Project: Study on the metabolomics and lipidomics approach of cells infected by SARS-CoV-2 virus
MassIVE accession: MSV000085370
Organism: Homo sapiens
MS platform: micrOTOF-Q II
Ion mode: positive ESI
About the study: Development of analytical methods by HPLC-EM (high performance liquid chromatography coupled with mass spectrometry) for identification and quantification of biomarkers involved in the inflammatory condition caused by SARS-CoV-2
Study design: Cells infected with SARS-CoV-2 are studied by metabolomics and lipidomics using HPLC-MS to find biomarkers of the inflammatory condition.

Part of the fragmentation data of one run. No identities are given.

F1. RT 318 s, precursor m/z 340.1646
[114.0367;100,323.0976;46,94.0563;43,122.0534;43,296.1801;42,294.1022;41,102.0289;39,132.0850;36,275.0829;36,267.1207;34,290.1447;32,323.3519;32,95.0294;31,112.0234;31]

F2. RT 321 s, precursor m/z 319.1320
[319.1351;100,261.1342;2]

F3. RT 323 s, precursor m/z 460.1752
[346.0173;100,395.1821;73,124.1041;63,419.7096;56,445.1755;53,441.2509;44,126.0341;43,304.0643;43,101.0409;40,138.0498;36,246.1596;36,347.0078;36,103.0376;35,118.0354;34]

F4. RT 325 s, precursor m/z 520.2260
[327.2013;100,344.1846;86,368.1311;53,328.1978;15,345.1885;13,369.1377;7,151.0726;7,133.0842;5,504.1869;5,313.1398;5,137.0560;5,282.1228;3,346.1927;3,115.0480;3]

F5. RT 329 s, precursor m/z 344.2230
[327.2002;100,133.0840;48,328.2033;20,283.1733;13,329.2031;5,134.0858;4,89.0555;4,284.1746;3,177.1098;2]

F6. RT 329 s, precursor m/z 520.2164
[520.2148;100,344.1848;35,327.2013;12,345.1855;8,368.1313;8,137.0576;5,151.0742;3,328.1961;2,282.1179;2,313.1404;2,346.1830;2,143.0527;2,369.1379;1,298.1159;1]

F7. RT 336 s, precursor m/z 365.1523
[363.1598;100,365.1559;65,305.1593;4]

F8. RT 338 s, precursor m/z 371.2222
[103.0361;100,309.1540;29,371.2228;22,133.0866;20,279.1443;19,283.1745;11,355.1724;6,327.1979;4,310.1459;4,143.0816;2,131.0658;2]

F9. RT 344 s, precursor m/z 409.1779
[409.1832;100,407.1882;55,349.1777;2]

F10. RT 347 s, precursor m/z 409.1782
[409.1818;100,407.1877;84,349.1877;3]

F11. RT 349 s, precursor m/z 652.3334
[459.2769;100,652.3367;35,460.2819;18,285.1798;7,133.0829;3,415.2519;3,461.2838;3,371.2267;2]

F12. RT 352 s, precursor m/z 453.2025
[451.2135;100,393.2077;3]

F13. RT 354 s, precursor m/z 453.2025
[453.2081;100,451.2128;94,393.2066;3]

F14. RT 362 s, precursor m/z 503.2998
[133.0839;100,103.0364;33,503.3039;26,459.2790;12,131.0676;8,89.0542;8,283.1759;6,327.1960;6,371.2191;5,487.2333;4,177.1138;4,415.2585;4,460.2839;3,134.0896;3]

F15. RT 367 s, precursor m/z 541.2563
[541.2610;100,539.2650;73,481.2639;4]

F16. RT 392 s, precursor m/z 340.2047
[133.0836;100,103.0415;58,303.0421;44,99.0415;19,121.0750;18,283.1606;16,114.0454;15,292.1352;15,322.0490;15,328.0930;15,338.0675;14,107.0556;13,122.1345;12,94.0762;12]

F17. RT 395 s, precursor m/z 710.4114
[710.4159;100,693.3869;48,103.0361;24,694.3921;19,695.3832;5,353.2141;3,323.1796;3,708.3918;2,397.2513;2,280.1367;2,309.1772;2,473.2588;2,648.0018;2,690.9900;2]

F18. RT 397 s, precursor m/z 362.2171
[103.0389;100,302.0195;82,133.0833;50,360.0974;33,324.0782;28,360.1940;27,342.0775;20,346.0091;19,112.0929;19,283.1698;17,327.1340;17,329.1510;17,225.0992;16,282.1248;14]

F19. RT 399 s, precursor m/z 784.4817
[784.4840;100,767.4702;30,768.4606;18,309.1872;4,769.4562;3,503.3244;3,768.6665;3,486.2882;2,397.2459;2,265.1598;2,485.2805;2,492.4826;2,133.0859;2,362.1547;2]

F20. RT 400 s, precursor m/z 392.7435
[103.0368;100,133.0861;48,89.0507;26,339.1809;13,177.1062;11,284.1123;11,359.1505;11,297.2021;10,120.0817;9,357.0588;8,254.0634;8,283.1824;8,122.0882;8,111.0737;8]

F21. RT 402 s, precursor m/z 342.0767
[297.0545;100,342.0756;65,324.0637;37,299.0606;27,298.0634;21,262.0855;17,261.0829;13,314.0814;11,327.1654;9,292.0630;9,259.0451;9,326.0740;8,325.0554;7,260.0829;6]

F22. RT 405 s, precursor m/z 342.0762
[297.0552;100,342.0763;57,298.0573;26,299.0555;26,324.0634;22,262.0916;21,327.1931;12,314.0768;11,325.0641;11,270.0485;10,326.0680;8,261.0802;8,340.0311;6,107.0521;6]

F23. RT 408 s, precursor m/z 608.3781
[591.3568;100,608.3849;49,592.3573;25,309.1867;8,353.2089;8,416.2499;7,397.2476;6,460.2596;6,547.3392;6,593.3392;5,441.2609;5,548.3375;5,283.1680;4,310.1834;4]

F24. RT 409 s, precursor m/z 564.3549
[547.3341;100,548.3406;34,549.3336;15,503.3019;15,371.2270;13,459.2732;10,267.0915;7,309.1964;7,133.0989;6,562.3200;6,389.2506;5,353.2376;5,98.9719;5,283.1968;5]

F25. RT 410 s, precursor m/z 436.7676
[103.0337;100,107.0462;72,367.1870;60,326.0910;47,109.0596;43,133.0879;43,285.1091;43,358.0691;43,111.0408;39,412.0563;37,312.0711;36,367.0949;36,409.1241;36,328.0844;35]

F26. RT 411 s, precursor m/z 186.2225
[130.1548;100,186.2199;37,128.1395;23,131.1588;11,97.0406;9,103.0597;3]

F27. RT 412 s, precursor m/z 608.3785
[591.3632;100,608.3816;66,592.3612;28,327.1902;20,415.2632;14,133.0869;13,591.5712;12,593.3698;10,354.2138;9,309.1920;8,547.3278;6,594.3859;6,371.2072;6,265.1667;5]

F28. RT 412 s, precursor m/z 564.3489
[547.3329;100,503.2883;22,548.3308;17,353.2271;9,459.2836;8,549.3298;8,309.1924;7,547.5175;7,372.2298;7,265.1579;6,282.1097;6,370.1664;6,371.2241;6,397.2393;5]

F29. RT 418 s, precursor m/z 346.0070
[302.0231;100,112.0963;63,97.0684;42,111.0883;30,303.0251;24,136.0688;20,108.0730;19,120.0729;18,300.0308;17,328.1549;15,344.0949;14,98.0774;13,344.1732;12,97.9598;11]

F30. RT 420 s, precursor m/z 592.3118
[592.3141;100,103.0351;92,575.2839;63,529.2922;37,576.2768;18,323.1624;17,367.1879;15,279.1469;13,341.1917;7,473.2413;7,530.2890;7,309.0290;7,105.0361;6,385.2047;6]

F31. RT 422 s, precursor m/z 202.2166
[142.1562;100,100.1086;48,143.1631;24,101.1107;4,146.1571;4,142.9785;3]

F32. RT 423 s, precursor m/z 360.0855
[360.0871;100,273.0597;23,123.0225;6,275.0517;6,274.0603;4,331.0613;4,358.2064;4,342.0800;3,297.0552;3,315.0622;2,260.0481;2,111.0892;2,259.0455;2,117.0620;2]

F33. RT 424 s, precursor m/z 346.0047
[112.1000;100,302.0231;96,97.0716;46,111.0870;41,258.0258;28,303.0206;28,327.1717;24,99.0892;23,344.0774;22,328.1724;17,344.2173;12,151.0784;12,155.9892;11,103.0438;11]

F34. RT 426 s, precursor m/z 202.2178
[142.1563;100,100.1086;64,143.1632;10,146.1493;5,202.2149;3,101.1197;2]

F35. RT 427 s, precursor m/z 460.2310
[103.0378;100,397.2133;14,443.2178;13,398.2093;9,385.2115;8,367.1866;8,346.0033;7,323.1588;6,279.1416;6,302.0411;4,260.0444;3,339.2289;3,377.1684;3,425.1666;3]

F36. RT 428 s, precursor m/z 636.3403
[293.0955;100,636.3409;81,619.3176;36,103.0419;32,620.3165;17,346.0104;17,279.1442;9,294.0951;9,573.3195;8,132.0671;8,367.1972;8,323.1717;7,347.0081;6,369.0675;6]

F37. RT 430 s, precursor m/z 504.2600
[103.0383;100,326.0836;60,328.0765;26,502.1159;22,441.2295;20,487.2483;15,291.1137;12,504.2541;10,327.0756;9,383.2216;8,323.1708;8,147.0633;7,353.1767;7,298.0550;6]

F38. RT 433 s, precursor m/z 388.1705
[327.1566;100,97.0585;45,296.1486;34,371.2364;32,109.0629;31,328.1681;21,344.1788;21,298.1456;17,345.9861;17,133.0845;16,151.0733;15,93.0647;14,107.0472;14,372.2502;13]

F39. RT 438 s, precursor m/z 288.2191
[288.2154;100,127.1056;7,128.1071;5,111.1091;4,282.2054;3,85.0198;3,286.1973;3,126.0338;1]

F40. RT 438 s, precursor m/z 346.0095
[302.0173;100,112.0958;68,258.0276;26,97.0709;23,303.0297;15,259.0363;10,101.9577;9,111.9806;9,130.9901;9,301.0224;9,102.9680;8,113.1252;8,99.9497;8,121.0809;7]

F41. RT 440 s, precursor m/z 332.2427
[273.1778;100,105.0591;66,108.0775;59,287.1333;53,109.0421;50,284.0762;50,272.8684;47,276.1041;46,269.1168;45,316.0993;45,315.1161;42,295.2406;41,152.8994;36,260.1404;32]

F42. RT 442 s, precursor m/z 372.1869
[103.0389;100,273.0495;55,309.1589;53,279.1440;35,341.1183;19,104.0412;17,107.0758;16,259.0381;16,274.0621;13,355.1580;13,133.0411;11,109.0570;10,326.1035;9,310.1616;9]

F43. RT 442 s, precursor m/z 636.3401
[293.0991;100,636.3367;64,619.3083;34,103.0340;28,294.0902;26,160.0586;17,573.3118;17,323.1654;11,346.0166;9,323.2652;9,367.9810;8,120.0738;7,132.0694;6,339.1838;6]

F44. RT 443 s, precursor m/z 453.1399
[109.1031;100,319.1495;71,97.0700;69,302.1004;68,102.9905;57,384.1982;57,451.2638;56,111.0428;53,275.2627;52,317.0627;49,363.1269;48,318.9931;47,431.1156;47,360.1069;45]

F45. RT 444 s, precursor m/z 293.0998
[132.0629;100,160.0618;51,114.0523;45,102.0535;41,115.0790;15,133.0686;15,88.0284;12,145.1030;10,135.9979;9,142.9056;5,236.2767;5]

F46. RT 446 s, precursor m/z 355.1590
[98.0891;100,103.0399;79,339.2262;47,324.1156;45,91.0491;37,290.0655;37,321.2267;37,106.0682;33,338.3291;28,323.0920;27,105.0755;26,283.1762;25,169.1053;20,197.0902;20]

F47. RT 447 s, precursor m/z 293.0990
[132.0618;100,293.1006;48,160.0734;33,114.0498;15,88.0303;13,277.2005;12,130.0815;11,263.8619;11,289.9512;11,120.0626;11,107.0466;11,101.0349;10,133.9720;10,117.9535;9]

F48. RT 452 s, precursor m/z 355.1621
[107.1060;100,307.0452;79,299.0491;77,353.2096;77,340.0034;74,103.0427;70,274.2327;64,303.1494;63,144.0949;61,291.1636;59,263.0063;56,91.0685;53,121.0773;53,165.1546;51]

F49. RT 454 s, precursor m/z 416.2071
[103.0354;100,323.1596;29,353.1791;23,399.1825;11,295.1795;10,279.1432;9,371.1789;9,99.0398;8,255.1180;8,365.2023;7,350.2568;7,109.1061;6,355.1756;6,329.1684;6]

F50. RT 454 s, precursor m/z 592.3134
[575.2847;100,592.3149;89,103.0360;86,529.2830;37,279.1355;32,455.2393;23,367.1966;21,323.1766;18,590.8068;15,133.1164;14,324.1548;14,367.9828;14,339.2072;12,304.9523;12]

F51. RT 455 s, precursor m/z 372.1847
[103.0355;100,309.1532;45,355.1603;29,356.1672;11,276.1396;10,119.0746;10,279.1417;10,117.0681;9,120.0779;8,289.1469;8,295.0370;8,370.3179;8,107.0528;8,252.1541;8]

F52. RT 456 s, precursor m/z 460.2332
[103.0369;100,397.2095;28,346.0071;27,443.2051;26,323.1655;18,279.1415;13,385.1900;8,441.1096;8,339.2009;7,301.0458;7,398.2139;7,444.0682;7,367.1856;7,295.1791;7]

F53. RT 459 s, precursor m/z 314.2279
[314.2306;100,269.1272;4,255.1603;4,135.1200;2,287.1295;2,131.0298;2,151.1117;2,105.1349;2,257.0828;1,153.1195;1,93.0503;1,111.1084;1,112.0292;1,295.2066;1]

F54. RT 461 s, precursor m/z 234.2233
[148.1163;100,106.0604;67,121.0871;59,102.0530;38,120.0765;37,135.1024;32,133.0840;28,119.0657;25,134.0876;23,114.0596;23,122.0860;22,118.0619;22,137.0042;21,105.0281;21]

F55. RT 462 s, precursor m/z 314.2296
[314.2330;100,255.1449;3,107.0745;3,135.1125;2,169.0849;2,257.1080;2,158.0741;2,144.1296;2,99.0578;2,127.0635;2,85.0198;2,93.0625;2,266.0727;2,140.1143;1]

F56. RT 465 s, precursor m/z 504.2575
[103.0379;100,441.2285;29,488.2280;16,326.0840;14,341.1721;13,487.2542;13,291.1201;12,339.1623;12,327.0837;12,269.1252;10,470.3655;9,429.2339;9,135.0868;9,383.2200;8]

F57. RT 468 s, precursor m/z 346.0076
[302.0179;100,112.0975;65,258.0232;30,97.0730;29,303.0267;23,99.0897;20,300.0116;12,116.9860;11,99.9373;11,327.1676;11,160.0293;10,121.1200;10,133.9835;8,168.9972;8]

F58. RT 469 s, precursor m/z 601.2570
[583.2544;100,599.2420;67,301.1505;64,539.2576;64,285.1209;63,300.1440;57,584.2393;46,284.1307;29,389.2560;28,299.1366;27,582.2259;26,292.1089;24,303.1409;24,255.1096;24]

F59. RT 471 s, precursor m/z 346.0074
[302.0167;100,112.0980;44,258.0218;28,346.0094;15,99.0888;14,97.0745;14,243.0124;11,133.9884;9,327.2428;9,114.9726;7,116.9802;7,138.0521;7,107.0814;6,303.0357;6]

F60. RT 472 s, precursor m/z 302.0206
[284.1129;100,285.1226;83,300.1431;54,267.1073;44,281.1272;26,285.1982;25,299.1385;21,286.1109;21,279.1260;20,268.1216;19,283.1089;18,95.0768;14,106.0667;14,170.0841;13]
